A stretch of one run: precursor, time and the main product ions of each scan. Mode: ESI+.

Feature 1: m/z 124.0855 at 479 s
83.0532:6 84.0538:4 124.0847:100

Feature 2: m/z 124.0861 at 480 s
97.0099:11 124.0836:100

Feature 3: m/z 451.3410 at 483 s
158.0987:2 175.9780:2 203.0862:2 205.0462:2 229.1807:2 251.1638:2 257.2115:3 280.1945:2 341.1095:2 351.2402:2 352.2268:2 389.3778:2 434.3589:2 451.3402:100

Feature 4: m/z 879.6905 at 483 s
252.2602:2 252.2846:2 257.2110:2 264.2678:12 265.2859:2 404.9585:2 451.3417:100 452.3438:33 453.3397:3 536.5074:8 860.6179:3

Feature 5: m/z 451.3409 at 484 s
187.0372:5 202.1417:7 237.1097:4 323.1441:5 337.1941:5 448.1689:3 448.3153:5 451.3388:100

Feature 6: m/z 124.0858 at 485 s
83.0555:7 101.0062:8 107.0590:10 108.0664:9 124.0858:100

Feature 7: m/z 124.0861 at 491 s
83.0561:4 124.0862:100

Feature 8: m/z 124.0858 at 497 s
123.0888:15 123.9626:3 124.0338:8 124.0606:4 124.0859:100

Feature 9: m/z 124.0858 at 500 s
123.0904:8 124.0349:11 124.0862:100

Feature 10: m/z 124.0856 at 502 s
83.0592:15 107.0599:8 124.0852:100

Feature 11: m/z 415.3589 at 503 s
85.0998:10 125.1272:5 149.0201:5 151.0747:100 152.0795:15 177.0916:71 191.1068:35 192.1130:9 205.1200:32 206.1273:5 219.1417:5 387.3318:5 397.3427:6 415.3580:52

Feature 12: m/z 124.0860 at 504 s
83.0591:5 124.0854:100

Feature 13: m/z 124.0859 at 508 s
123.0880:7 123.9614:4 124.0409:15 124.0861:100

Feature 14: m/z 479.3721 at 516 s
111.1145:1 151.0690:2 257.2171:4 263.0894:1 267.1573:2 273.9203:1 279.0463:2 280.1367:3 314.2837:1 329.1645:1 432.3652:2 437.2081:2 477.4075:2 479.3715:100

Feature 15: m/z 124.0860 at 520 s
100.9442:3 124.0864:100

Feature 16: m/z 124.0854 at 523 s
123.0902:16 124.0322:6 124.0504:4 124.0864:100

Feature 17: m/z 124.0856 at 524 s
83.0579:9 124.0860:100

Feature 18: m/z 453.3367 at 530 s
119.0491:2 121.0127:2 187.0375:77 188.0358:6 190.0822:2 197.0847:2 205.0475:10 207.1387:2 228.0627:3 239.2437:2 327.1440:3 451.2688:2 451.3545:3 453.3381:100

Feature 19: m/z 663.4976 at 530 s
128.0315:5 162.9146:3 164.0847:3 165.0591:3 237.2142:4 334.2399:6 380.3310:5 403.2670:3 421.2672:13 576.4670:18 577.4647:13 645.4804:5 646.4662:3 663.4976:100

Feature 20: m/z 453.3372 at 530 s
187.0375:88 188.0398:6 205.0480:6 453.3371:100

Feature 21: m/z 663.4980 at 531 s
128.0312:3 236.0360:2 294.2444:2 334.2390:2 359.2626:2 421.2758:10 422.2810:3 576.4609:13 577.4675:4 601.4932:2 645.4946:4 646.4793:3 661.2573:2 663.4963:100

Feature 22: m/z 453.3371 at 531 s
187.0373:100 188.0411:7 205.0473:7 453.3366:69

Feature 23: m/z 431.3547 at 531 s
81.0704:13 135.0821:16 151.0769:24 161.0592:17 165.0579:10 165.0900:71 167.0708:100 179.0738:14 193.0807:21 205.1261:15 207.1028:24 233.1565:10 429.3747:59 431.3544:59

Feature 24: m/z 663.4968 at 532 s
107.0533:3 128.0233:4 191.1847:3 193.0148:3 309.2842:3 334.2436:5 341.2040:3 396.2058:4 403.2580:6 421.2691:16 422.2766:7 576.4658:16 577.4587:4 663.4949:100

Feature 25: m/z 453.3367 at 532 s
187.0377:100 188.0418:8 205.0479:9 453.3377:84

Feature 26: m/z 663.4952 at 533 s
161.1336:5 227.2002:5 237.1061:5 293.2125:5 299.2575:5 334.2308:8 395.9158:5 401.2463:5 421.2728:18 422.2869:5 576.4651:12 601.5049:7 629.4722:5 663.4984:100

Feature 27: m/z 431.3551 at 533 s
163.1160:20 165.0896:73 166.0953:8 167.0696:43 177.0905:14 179.0678:7 191.1069:8 193.0897:7 203.1072:8 207.1016:10 219.1415:8 221.1185:10 429.3755:100 431.3552:52

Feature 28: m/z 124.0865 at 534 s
83.0631:7 124.0874:100

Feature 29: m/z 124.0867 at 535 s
83.0612:1 124.0870:100

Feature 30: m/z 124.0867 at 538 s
83.0612:12 124.0863:100

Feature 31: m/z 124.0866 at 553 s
84.0536:4 124.0870:100

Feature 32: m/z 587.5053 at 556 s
106.0673:4 123.1168:2 217.0787:4 223.0917:4 289.2674:4 305.2599:4 333.2759:2 406.1334:3 476.4591:4 508.4329:2 566.5109:2 585.4897:8 585.5742:4 587.5052:100

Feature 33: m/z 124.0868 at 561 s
112.4244:2 124.0880:100

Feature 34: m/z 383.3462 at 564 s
87.9759:2 172.0985:2 174.1145:2 185.1047:2 186.1149:6 187.1248:25 188.1248:1 195.0967:2 197.1107:2 199.1176:3 213.1364:2 343.3198:2 368.3246:3 383.3440:100

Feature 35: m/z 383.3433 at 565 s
137.0570:1 146.0880:1 171.0919:1 172.0982:2 185.1073:2 186.1182:5 187.1246:23 188.1223:3 199.1236:3 213.1380:2 239.0874:1 255.1832:2 381.3829:1 383.3433:100

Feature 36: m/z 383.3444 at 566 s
146.0793:1 172.0990:2 174.1139:2 186.1163:4 187.1235:13 195.0977:1 200.1380:1 213.1342:1 253.1459:1 305.1693:1 331.2027:1 368.3247:1 381.1906:1 383.3452:100

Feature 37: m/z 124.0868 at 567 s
123.0884:22 123.1098:9 124.0358:14 124.0851:100

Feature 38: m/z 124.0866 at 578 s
107.0585:10 124.0863:100

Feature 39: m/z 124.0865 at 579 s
83.0593:15 124.0855:100

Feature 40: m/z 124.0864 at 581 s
83.0597:5 124.0863:100

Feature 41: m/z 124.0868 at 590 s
83.0575:3 124.0863:100

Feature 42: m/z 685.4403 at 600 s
184.8882:5 239.0861:4 252.0684:5 300.2824:4 330.2450:5 345.2447:5 424.2645:5 495.2610:6 609.4019:6 636.8769:5 640.9446:5 665.5472:5 682.8548:6 685.4368:100

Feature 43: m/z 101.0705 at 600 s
83.0945:5 101.0706:100

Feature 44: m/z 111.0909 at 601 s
107.0102:13 111.0905:100

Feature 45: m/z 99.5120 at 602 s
78.9961:3 85.9411:4 88.0031:23 89.0009:4 92.9466:3 96.0086:3 97.0097:100 98.0065:35

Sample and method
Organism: Homo sapiens
Mass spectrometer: maXis
Sample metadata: material: feces; clinical group: healthy; extract: methanol-water (1:1); method: reverse phase C18, ESI positive, maXis II
Title: twin study
